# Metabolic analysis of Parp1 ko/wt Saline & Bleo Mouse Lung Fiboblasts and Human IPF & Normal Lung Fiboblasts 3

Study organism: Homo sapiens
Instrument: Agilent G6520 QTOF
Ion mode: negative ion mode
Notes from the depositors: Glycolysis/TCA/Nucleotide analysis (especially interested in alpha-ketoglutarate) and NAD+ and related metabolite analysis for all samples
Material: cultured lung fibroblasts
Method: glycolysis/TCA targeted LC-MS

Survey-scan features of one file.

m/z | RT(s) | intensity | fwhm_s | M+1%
481.962 | 94 | 6.1e2 | 60 | -
177.039 | 95 | 9.3e2 | 37 | -
271.086 | 95 | 7.8e2 | 23 | -
225.081 | 95 | 6.7e2 | 20 | -
113.023 | 95 | 5.8e2 | 18 | -
286.910 | 96 | 6.1e2 | 15 | -
174.991 | 97 | 7.9e2 | 25 | -
183.005 | 97 | 7.8e2 | 43 | -
171.137 | 98 | 1.6e3 | 66 | -
176.987 | 98 | 1.3e3 | 53 | -
181.001 | 98 | 6.5e2 | 10 | -
279.233 | 98 | 6.4e2 | 20 | -
340.994 | 98 | 6.2e2 | 8 | -
316.063 | 98 | 6.0e2 | 34 | -
417.072 | 99 | 9.5e2 | 49 | -
235.182 | 99 | 8.1e2 | 12 | -
223.020 | 99 | 6.8e2 | 36 | -
969.009 | 100 | 7.6e2 | 9 | -
177.038 | 100 | 7.3e2 | 13 | -
152.933 | 101 | 6.5e2 | 26 | -
715.968 | 102 | 9.8e2 | 21 | -
235.179 | 103 | 1.6e3 | 13 | -
263.052 | 103 | 1.4e3 | 35 | -
999.018 | 103 | 8.9e2 | 19 | -
92.927 | 103 | 6.4e2 | 18 | -
209.074 | 103 | 6.1e2 | 11 | -
150.934 | 103 | 5.9e2 | 12 | -
390.818 | 103 | 5.8e2 | 11 | -
357.929 | 104 | 6.9e2 | 42 | -
305.247 | 104 | 6.3e2 | 15 | -
573.483 | 105 | 1.1e3 | 9 | -
1045.999 | 105 | 7.1e2 | 14 | 37
303.233 | 105 | 7.1e2 | 16 | -
223.022 | 107 | 1.2e3 | 8 | -
171.102 | 107 | 7.7e2 | 15 | -
417.318 | 107 | 6.1e2 | 5 | -
121.032 | 108 | 1.2e3 | 29 | -
389.292 | 108 | 8.6e2 | 6 | -
299.005 | 110 | 7.5e2 | 6 | -
345.088 | 110 | 7.4e2 | 14 | -
325.017 | 111 | 7.3e2 | 4 | -
225.078 | 111 | 7.0e2 | 22 | -
173.956 | 111 | 6.5e2 | 9 | -
345.082 | 111 | 6.2e2 | 11 | -
248.042 | 112 | 1.4e3 | 36 | -
209.066 | 113 | 6.1e2 | 11 | -
1062.016 | 114 | 1.8e3 | 33 | -
1176.234 | 114 | 9.1e2 | 45 | -
305.020 | 114 | 8.8e2 | 18 | -
195.809 | 114 | 6.5e2 | 10 | -
556.322 | 115 | 1.3e3 | 11 | -
767.520 | 115 | 1.2e3 | 50 | -
558.329 | 115 | 1.1e3 | 12 | -
582.369 | 115 | 9.3e2 | 40 | -
815.529 | 116 | 5.7e2 | 10 | -
793.550 | 117 | 1.3e3 | 35 | -
776.558 | 117 | 6.4e2 | 6 | -
802.555 | 118 | 1.6e3 | 23 | 49
850.589 | 118 | 1.0e3 | 28 | -
822.569 | 118 | 7.7e2 | 32 | -
870.585 | 118 | 6.5e2 | 11 | 56
531.300 | 118 | 6.4e2 | 10 | -
815.544 | 118 | 6.0e2 | 21 | -
826.579 | 119 | 1.8e3 | 32 | 54
671.265 | 119 | 1.5e3 | 14 | -
589.494 | 119 | 1.0e3 | 22 | 40
516.315 | 119 | 8.9e2 | 7 | -
788.544 | 119 | 8.7e2 | 33 | -
864.573 | 119 | 7.0e2 | 27 | 58
796.546 | 120 | 1.2e3 | 28 | -
838.562 | 120 | 9.8e2 | 38 | 69
393.269 | 120 | 8.9e2 | 13 | -
487.292 | 120 | 6.9e2 | 13 | -
725.526 | 120 | 6.5e2 | 43 | -
581.358 | 120 | 6.5e2 | 10 | -
470.254 | 120 | 6.3e2 | 15 | -
570.463 | 121 | 1.6e3 | 32 | 39
804.584 | 121 | 1.6e3 | 34 | -
868.599 | 121 | 1.6e3 | 24 | 56
814.536 | 121 | 1.1e3 | 40 | -
846.600 | 121 | 9.9e2 | 8 | -
371.068 | 121 | 8.5e2 | 15 | -
806.576 | 121 | 7.9e2 | 22 | -
544.448 | 121 | 5.9e2 | 9 | -
253.088 | 122 | 1.2e3 | 9 | -
314.079 | 122 | 1.0e3 | 7 | -
594.509 | 122 | 9.4e2 | 33 | 39
439.279 | 122 | 9.1e2 | 8 | -
822.573 | 122 | 8.7e2 | 18 | 50
776.572 | 122 | 7.9e2 | 4 | -
752.533 | 122 | 5.8e2 | 6 | -
367.210 | 123 | 1.5e3 | 8 | -
550.519 | 123 | 1.5e3 | 21 | 36
422.147 | 123 | 1.1e3 | 17 | -
851.594 | 123 | 7.0e2 | 20 | -
544.331 | 123 | 6.6e2 | 22 | -
567.377 | 123 | 6.3e2 | 15 | -
800.539 | 123 | 5.9e2 | 27 | 59
765.520 | 123 | 5.8e2 | 11 | -
389.289 | 124 | 1.5e3 | 12 | -
611.543 | 124 | 1.4e3 | 27 | -
404.189 | 124 | 1.2e3 | 18 | -
240.161 | 124 | 1.2e3 | 30 | -
654.551 | 124 | 8.0e2 | 24 | -
298.044 | 124 | 6.3e2 | 7 | -
431.176 | 124 | 6.0e2 | 14 | -
646.617 | 124 | 5.9e2 | 11 | -
450.176 | 124 | 5.9e2 | 23 | -
781.562 | 124 | 5.8e2 | 14 | -
791.561 | 125 | 1.6e3 | 38 | -
303.231 | 125 | 1.5e3 | 11 | -
417.318 | 125 | 1.5e3 | 35 | -
830.573 | 125 | 1.2e3 | 31 | -
824.576 | 125 | 9.7e2 | 25 | 57
199.170 | 125 | 7.7e2 | 14 | -
805.590 | 125 | 7.4e2 | 23 | -
740.511 | 125 | 7.3e2 | 25 | -
651.513 | 125 | 6.6e2 | 10 | -
682.588 | 126 | 1.8e3 | 31 | 58
401.323 | 126 | 1.7e3 | 32 | -
680.576 | 126 | 1.5e3 | 12 | -
703.549 | 126 | 1.4e3 | 23 | -
439.294 | 126 | 1.2e3 | 22 | -
675.508 | 126 | 7.5e2 | 16 | -
625.499 | 126 | 6.3e2 | 6 | -
304.233 | 126 | 5.8e2 | 24 | -
653.528 | 126 | 5.7e2 | 13 | -
449.173 | 127 | 1.9e3 | 40 | -
706.632 | 127 | 1.4e3 | 21 | 56
285.216 | 127 | 1.3e3 | 28 | -
424.145 | 127 | 6.8e2 | 18 | -
390.291 | 127 | 6.6e2 | 21 | -
279.127 | 127 | 6.6e2 | 12 | -
551.520 | 127 | 6.5e2 | 26 | -
701.540 | 127 | 6.4e2 | 6 | -
449.342 | 128 | 9.3e2 | 19 | -
166.043 | 128 | 8.3e2 | 14 | -
241.051 | 128 | 7.9e2 | 8 | -
451.172 | 128 | 7.7e2 | 40 | -
537.507 | 128 | 6.9e2 | 33 | -
263.093 | 128 | 6.7e2 | 10 | -
870.598 | 128 | 6.6e2 | 14 | -
758.577 | 128 | 5.9e2 | 9 | -
243.178 | 129 | 1.6e3 | 34 | -
329.233 | 129 | 8.4e2 | 5 | -
656.567 | 129 | 7.9e2 | 19 | -
435.272 | 129 | 7.8e2 | 28 | -
685.570 | 129 | 6.3e2 | 17 | -
581.362 | 129 | 6.0e2 | 14 | -
463.303 | 130 | 1.5e3 | 22 | -
598.530 | 130 | 8.3e2 | 18 | -
167.034 | 130 | 8.1e2 | 23 | -
315.076 | 130 | 7.9e2 | 38 | -
315.284 | 130 | 7.5e2 | 7 | -
869.604 | 130 | 7.4e2 | 20 | -
431.167 | 130 | 6.4e2 | 10 | -
778.563 | 131 | 9.7e2 | 36 | -
475.358 | 131 | 9.5e2 | 38 | -
300.183 | 131 | 7.2e2 | 16 | -
1063.022 | 131 | 6.9e2 | 29 | -
602.337 | 131 | 6.6e2 | 12 | -
763.571 | 131 | 6.4e2 | 24 | -
864.582 | 131 | 5.9e2 | 11 | -
346.252 | 131 | 5.8e2 | 16 | -
415.305 | 132 | 1.6e3 | 28 | -
225.019 | 132 | 1.3e3 | 9 | -
91.022 | 132 | 1.0e3 | 28 | -
373.269 | 132 | 8.4e2 | 8 | -
404.185 | 132 | 8.2e2 | 11 | -
298.049 | 132 | 8.1e2 | 15 | -
708.651 | 132 | 6.0e2 | 19 | -
413.249 | 133 | 1.9e3 | 35 | -
284.266 | 133 | 1.4e3 | 36 | -
241.215 | 133 | 1.4e3 | 54 | -
850.600 | 133 | 1.1e3 | 10 | -
465.320 | 133 | 9.8e2 | 23 | -
348.273 | 133 | 9.8e2 | 27 | -
125.045 | 133 | 6.8e2 | 9 | -
226.177 | 133 | 6.0e2 | 19 | -
367.214 | 134 | 1.7e3 | 31 | -
542.337 | 134 | 1.4e3 | 37 | -
558.327 | 134 | 1.0e3 | 11 | -
843.569 | 134 | 8.7e2 | 16 | -
698.594 | 134 | 8.1e2 | 10 | -
776.565 | 134 | 7.6e2 | 24 | 68
177.042 | 134 | 7.4e2 | 11 | -
373.052 | 134 | 7.2e2 | 16 | -
528.288 | 134 | 6.9e2 | 31 | -
260.098 | 134 | 6.9e2 | 7 | -
686.597 | 134 | 6.8e2 | 10 | -
461.112 | 134 | 6.7e2 | 21 | -
447.193 | 135 | 1.4e3 | 34 | -
387.275 | 135 | 1.1e3 | 21 | -
764.538 | 135 | 1.1e3 | 9 | -
155.069 | 135 | 7.0e2 | 18 | -
122.032 | 136 | 1.3e3 | 19 | -
341.303 | 136 | 1.3e3 | 26 | -
149.011 | 136 | 1.2e3 | 33 | -
221.153 | 136 | 9.2e2 | 36 | -
704.597 | 136 | 7.8e2 | 9 | -
337.329 | 136 | 7.2e2 | 20 | -
186.972 | 136 | 6.2e2 | 19 | -
423.139 | 137 | 1.7e3 | 43 | -
253.091 | 137 | 1.4e3 | 28 | -
285.221 | 137 | 1.1e3 | 30 | -
315.287 | 137 | 1.0e3 | 14 | -
235.175 | 137 | 9.4e2 | 13 | -
728.993 | 137 | 8.1e2 | 13 | -
115.039 | 137 | 7.5e2 | 8 | -
451.315 | 137 | 6.9e2 | 9 | -
116.071 | 137 | 6.7e2 | 81 | -
536.503 | 138 | 1.6e3 | 33 | -
281.058 | 138 | 1.3e3 | 10 | -
371.065 | 138 | 1.1e3 | 33 | -
329.231 | 138 | 9.0e2 | 17 | -
199.166 | 138 | 8.7e2 | 28 | -
166.040 | 138 | 7.9e2 | 5 | -
178.086 | 138 | 7.5e2 | 33 | -
312.287 | 138 | 6.7e2 | 23 | -
532.300 | 138 | 6.2e2 | 30 | -
314.079 | 139 | 1.3e3 | 30 | -
422.144 | 139 | 1.1e3 | 29 | -
225.149 | 139 | 9.0e2 | 22 | -
449.340 | 139 | 6.6e2 | 7 | -
544.442 | 139 | 6.4e2 | 11 | -
671.270 | 139 | 6.3e2 | 17 | -
602.344 | 139 | 5.9e2 | 13 | -
151.050 | 140 | 1.2e3 | 13 | -
419.116 | 140 | 8.8e2 | 11 | -
465.315 | 140 | 8.6e2 | 14 | -
300.182 | 140 | 6.4e2 | 10 | -
181.073 | 141 | 7.7e2 | 13 | -
315.081 | 141 | 6.9e2 | 8 | -
843.562 | 141 | 6.1e2 | 11 | -
219.175 | 142 | 1.6e3 | 26 | -
854.607 | 142 | 7.3e2 | 9 | -
298.045 | 142 | 7.0e2 | 4 | -
463.305 | 143 | 1.1e3 | 6 | 40
387.279 | 143 | 7.9e2 | 13 | -
385.165 | 143 | 6.3e2 | 13 | -
475.229 | 143 | 6.3e2 | 12 | -
594.503 | 143 | 5.8e2 | 7 | -
260.102 | 144 | 1.0e3 | 8 | -
279.231 | 144 | 7.7e2 | 35 | -
387.272 | 145 | 7.1e2 | 6 | -
377.270 | 145 | 6.3e2 | 14 | -
240.059 | 146 | 1.6e3 | 27 | -
166.039 | 146 | 8.0e2 | 9 | -
265.110 | 146 | 7.6e2 | 30 | -
698.608 | 146 | 7.3e2 | 9 | -
340.991 | 146 | 6.3e2 | 18 | -
388.814 | 147 | 8.8e2 | 11 | -
130.086 | 148 | 8.7e2 | 16 | -
298.053 | 148 | 5.8e2 | 5 | -
283.050 | 149 | 7.8e2 | 16 | -
422.144 | 150 | 1.1e3 | 9 | -
253.092 | 150 | 8.6e2 | 10 | -
183.004 | 150 | 8.4e2 | 15 | -
347.010 | 150 | 7.4e2 | 34 | -
179.054 | 150 | 6.2e2 | 11 | -
158.081 | 150 | 5.7e2 | 24 | -
241.058 | 151 | 1.1e3 | 17 | -
463.305 | 151 | 8.6e2 | 6 | -
125.039 | 151 | 7.2e2 | 5 | -
187.096 | 151 | 6.7e2 | 18 | -
305.243 | 151 | 6.5e2 | 12 | -
305.022 | 152 | 8.0e2 | 22 | -
221.146 | 152 | 7.4e2 | 9 | -
343.165 | 152 | 7.4e2 | 6 | -
152.931 | 152 | 7.3e2 | 18 | -
176.988 | 153 | 1.2e3 | 37 | -
897.015 | 154 | 1.2e3 | 25 | -
603.957 | 154 | 9.0e2 | 24 | -
386.820 | 154 | 8.7e2 | 17 | -
354.854 | 154 | 7.0e2 | 47 | -
390.818 | 154 | 6.2e2 | 45 | -
884.004 | 155 | 8.0e2 | 29 | -
193.054 | 155 | 7.3e2 | 4 | -
425.300 | 155 | 5.7e2 | 5 | -
684.600 | 156 | 1.7e3 | 15 | 55
768.524 | 156 | 1.6e3 | 7 | 55
388.821 | 156 | 1.0e3 | 24 | -
685.594 | 156 | 8.8e2 | 25 | -
757.980 | 156 | 8.4e2 | 26 | -
593.977 | 156 | 8.2e2 | 16 | -
419.118 | 156 | 7.3e2 | 17 | -
481.963 | 156 | 6.2e2 | 33 | -
822.565 | 156 | 5.9e2 | 9 | -
693.970 | 157 | 1.8e3 | 15 | -
698.617 | 157 | 1.4e3 | 11 | 63
284.269 | 157 | 1.3e3 | 7 | -
978.976 | 157 | 1.2e3 | 22 | -
150.933 | 157 | 1.2e3 | 17 | -
357.930 | 157 | 1.1e3 | 33 | -
796.020 | 157 | 1.1e3 | 26 | -
1046.003 | 157 | 1.1e3 | 20 | -
999.013 | 157 | 1.0e3 | 28 | -
656.572 | 157 | 8.6e2 | 12 | 46
469.944 | 157 | 6.8e2 | 26 | -
236.177 | 157 | 6.4e2 | 21 | -
867.002 | 157 | 6.1e2 | 12 | -
754.538 | 157 | 5.9e2 | 12 | -
1006.987 | 157 | 5.9e2 | 11 | -
782.548 | 157 | 5.8e2 | 9 | -
211.130 | 158 | 1.8e3 | 13 | -
709.940 | 158 | 7.0e2 | 61 | -
582.373 | 159 | 1.9e3 | 10 | 35
171.137 | 159 | 1.6e3 | 34 | -
558.326 | 159 | 1.6e3 | 11 | -
183.075 | 159 | 1.4e3 | 5 | -
819.596 | 159 | 1.3e3 | 13 | -
317.098 | 159 | 1.1e3 | 11 | -
602.337 | 159 | 1.1e3 | 6 | 46
325.086 | 159 | 1.1e3 | 4 | -
578.316 | 159 | 9.3e2 | 7 | -
283.116 | 159 | 8.3e2 | 5 | -
777.584 | 159 | 6.4e2 | 4 | -
687.544 | 159 | 6.2e2 | 5 | -
821.590 | 159 | 6.1e2 | 8 | -
351.204 | 159 | 6.0e2 | 9 | -
540.358 | 160 | 1.6e3 | 8 | 41
804.590 | 160 | 1.2e3 | 9 | 45
759.568 | 160 | 9.1e2 | 9 | -
377.159 | 160 | 9.1e2 | 9 | -
544.337 | 160 | 8.5e2 | 10 | -
538.347 | 160 | 6.5e2 | 7 | -
480.308 | 160 | 6.0e2 | 8 | -
528.290 | 161 | 1.5e3 | 10 | 31
516.322 | 161 | 1.2e3 | 7 | -
846.636 | 161 | 1.0e3 | 7 | 79
212.076 | 161 | 8.2e2 | 10 | -
754.529 | 161 | 6.2e2 | 12 | -
842.574 | 161 | 6.1e2 | 9 | -
150.001 | 162 | 1.3e3 | 11 | -
828.989 | 162 | 7.6e2 | 28 | -
1005.009 | 162 | 6.4e2 | 25 | -
1005.969 | 163 | 1.7e3 | 33 | 35
264.160 | 163 | 1.0e3 | 23 | -
578.324 | 163 | 8.0e2 | 11 | -
994.028 | 163 | 6.7e2 | 44 | -
293.054 | 164 | 1.8e3 | 14 | -
356.102 | 164 | 1.2e3 | 13 | -
1007.994 | 164 | 9.4e2 | 37 | -
775.556 | 164 | 7.7e2 | 9 | -
242.089 | 164 | 6.8e2 | 8 | -
775.544 | 165 | 1.0e3 | 21 | -
332.057 | 165 | 1.0e3 | 11 | -
298.997 | 165 | 8.0e2 | 11 | -
772.528 | 166 | 1.8e3 | 16 | 48
788.526 | 166 | 1.4e3 | 17 | 54
721.502 | 166 | 5.8e2 | 17 | -
263.095 | 167 | 1.6e3 | 19 | -
743.541 | 167 | 1.0e3 | 20 | -
117.031 | 167 | 7.7e2 | 11 | -
724.521 | 168 | 1.6e3 | 21 | 50
183.068 | 169 | 1.6e3 | 7 | -
740.522 | 169 | 1.5e3 | 26 | 43
722.655 | 169 | 7.0e2 | 8 | -
261.099 | 170 | 9.8e2 | 6 | -
715.512 | 170 | 6.9e2 | 17 | -
737.524 | 171 | 1.5e3 | 15 | -
720.496 | 171 | 1.4e3 | 17 | -
283.052 | 171 | 1.1e3 | 10 | -
199.169 | 171 | 6.6e2 | 8 | -
279.231 | 171 | 6.0e2 | 14 | -
211.133 | 172 | 1.6e3 | 8 | -
725.530 | 172 | 7.3e2 | 9 | -
209.068 | 172 | 6.9e2 | 29 | -
152.039 | 172 | 6.0e2 | 24 | -
714.507 | 173 | 1.2e3 | 16 | -
264.157 | 173 | 1.1e3 | 18 | -
978.981 | 173 | 8.3e2 | 6 | -
287.091 | 173 | 8.2e2 | 16 | -
726.534 | 173 | 7.3e2 | 31 | -
716.522 | 174 | 1.7e3 | 19 | -
421.136 | 174 | 1.2e3 | 16 | -
211.073 | 174 | 8.2e2 | 26 | -
778.571 | 174 | 8.2e2 | 29 | -
176.988 | 174 | 7.8e2 | 7 | -
501.193 | 174 | 7.3e2 | 14 | -
574.480 | 174 | 7.1e2 | 13 | -
269.082 | 174 | 6.8e2 | 13 | -
225.080 | 174 | 6.3e2 | 12 | -
688.493 | 174 | 6.0e2 | 19 | -
112.051 | 175 | 9.8e2 | 23 | -
700.526 | 175 | 9.5e2 | 26 | -
356.099 | 175 | 6.5e2 | 5 | -
305.103 | 176 | 8.3e2 | 8 | -
698.515 | 176 | 5.8e2 | 21 | -
744.546 | 177 | 1.0e3 | 27 | -
717.525 | 177 | 7.6e2 | 20 | -
305.244 | 177 | 7.3e2 | 19 | -
698.620 | 178 | 1.1e3 | 35 | -
293.174 | 178 | 6.7e2 | 25 | -
686.601 | 178 | 6.3e2 | 13 | -
778.561 | 178 | 6.2e2 | 6 | 74
257.082 | 179 | 9.5e2 | 13 | -
682.587 | 179 | 8.3e2 | 28 | -
303.231 | 179 | 7.6e2 | 27 | -
531.200 | 179 | 6.5e2 | 30 | -
